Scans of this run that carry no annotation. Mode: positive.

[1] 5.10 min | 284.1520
57.071 51
160.977 42
255.113 46
268.979 425
269.129 177
270.101 124
270.137 999
284.153 503

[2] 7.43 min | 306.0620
164.053 52
222.041 54
264.052 100
265.055 7
306.062 999

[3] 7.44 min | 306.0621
164.053 51
222.041 57
264.052 101
265.053 9
306.062 999

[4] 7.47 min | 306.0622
164.053 58
222.041 61
264.052 106
265.055 11
306.062 999

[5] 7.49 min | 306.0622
164.053 56
222.041 55
264.052 105
265.054 7
306.062 999

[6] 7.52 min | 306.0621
164.053 49
222.041 59
264.052 101
265.054 7
306.062 999

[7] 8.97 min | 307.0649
164.053 119
222.041 51
264.052 999
265.055 263
266.048 95
307.065 225

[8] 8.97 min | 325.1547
121.089 17
164.053 27
204.066 26
222.041 28
264.052 231
265.055 193
266.048 75
282.044 21
283.046 36
295.108 231
296.111 24
310.132 260
311.135 27
325.155 999

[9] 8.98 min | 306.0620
164.053 100
264.052 999
265.055 79
306.062 696

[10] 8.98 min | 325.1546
121.089 16
164.053 15
204.066 28
222.040 25
264.052 172
265.055 152
266.048 54
282.044 12
283.045 28
295.108 254
296.112 24
310.132 256
311.135 24
325.155 999

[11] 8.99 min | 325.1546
121.089 24
164.054 16
204.066 30
222.041 18
264.052 143
265.055 134
266.048 51
282.042 22
283.046 28
295.108 261
296.111 25
310.132 257
311.135 33
325.155 999

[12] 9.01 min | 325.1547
121.089 21
164.053 14
204.066 29
222.041 16
223.044 11
264.052 108
265.055 107
266.048 38
283.046 30
295.108 255
296.112 24
310.132 269
311.136 32
325.155 999

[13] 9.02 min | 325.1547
121.089 20
164.053 15
204.066 25
222.041 17
264.052 149
265.055 116
266.047 41
282.042 15
283.046 27
295.108 254
296.112 28
310.132 261
311.135 29
325.155 999

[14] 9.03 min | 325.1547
121.089 22
164.053 12
204.066 24
222.040 13
264.052 100
265.055 90
266.049 30
282.042 13
283.045 23
295.108 264
296.112 34
310.132 263
311.135 37
325.155 999

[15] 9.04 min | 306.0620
164.053 94
264.052 999
265.055 102
306.062 657

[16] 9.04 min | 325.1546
121.089 20
204.066 30
264.052 95
265.055 75
266.047 26
283.046 12
295.108 246
296.111 33
310.132 261
311.135 36
325.155 999

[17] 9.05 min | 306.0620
164.053 109
222.041 45
264.052 999
265.055 87
306.062 696

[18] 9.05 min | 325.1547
121.089 22
164.053 11
204.066 32
222.041 12
264.052 97
265.055 70
266.047 31
282.042 12
283.046 16
295.108 261
296.112 35
310.132 252
311.135 33
325.155 999

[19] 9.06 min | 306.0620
164.053 105
264.052 999
265.055 85
306.062 623

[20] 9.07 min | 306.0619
164.053 122
264.052 999
265.054 92
306.062 678

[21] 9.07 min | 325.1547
121.089 21
164.053 12
204.066 31
264.052 85
265.055 65
266.048 22
282.043 11
283.045 15
295.108 255
296.112 33
310.132 262
311.136 26
325.155 999

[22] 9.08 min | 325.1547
121.089 20
204.066 24
264.052 108
265.055 64
266.048 24
282.044 11
283.045 11
295.108 272
296.112 33
310.132 250
311.136 29
325.155 999

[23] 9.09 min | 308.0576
164.053 103
165.057 49
166.049 42
264.051 150
265.055 945
266.047 999
267.050 93
308.059 695

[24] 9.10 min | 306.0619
164.053 105
222.041 45
264.052 999
265.055 107
306.062 668

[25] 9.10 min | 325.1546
121.089 22
204.066 32
264.052 69
265.055 86
266.048 24
283.046 15
295.108 265
296.111 25
310.132 256
311.136 28
325.155 999

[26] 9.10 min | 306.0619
164.053 102
264.052 999
265.054 106
306.062 660

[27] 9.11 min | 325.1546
121.089 20
164.053 12
204.066 32
222.040 16
264.052 102
265.055 67
266.048 27
282.044 19
283.047 14
295.108 253
296.111 25
310.132 271
311.135 26
325.155 999

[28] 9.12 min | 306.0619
164.053 105
264.052 999
265.055 94
306.062 660

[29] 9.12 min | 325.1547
121.089 24
164.053 14
204.066 29
264.052 89
265.055 84
266.047 35
282.041 17
283.045 17
295.108 265
296.111 35
310.132 261
311.136 35
325.155 999

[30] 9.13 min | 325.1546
121.089 23
164.053 12
204.066 30
222.041 13
264.052 92
265.055 67
266.048 31
283.046 15
295.108 258
296.111 27
310.132 276
311.136 29
325.155 999

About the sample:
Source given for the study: environmental samples
Study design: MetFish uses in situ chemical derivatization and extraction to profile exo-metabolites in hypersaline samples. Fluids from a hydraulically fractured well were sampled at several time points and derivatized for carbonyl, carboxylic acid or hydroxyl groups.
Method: hydroxyl derivatization
Study: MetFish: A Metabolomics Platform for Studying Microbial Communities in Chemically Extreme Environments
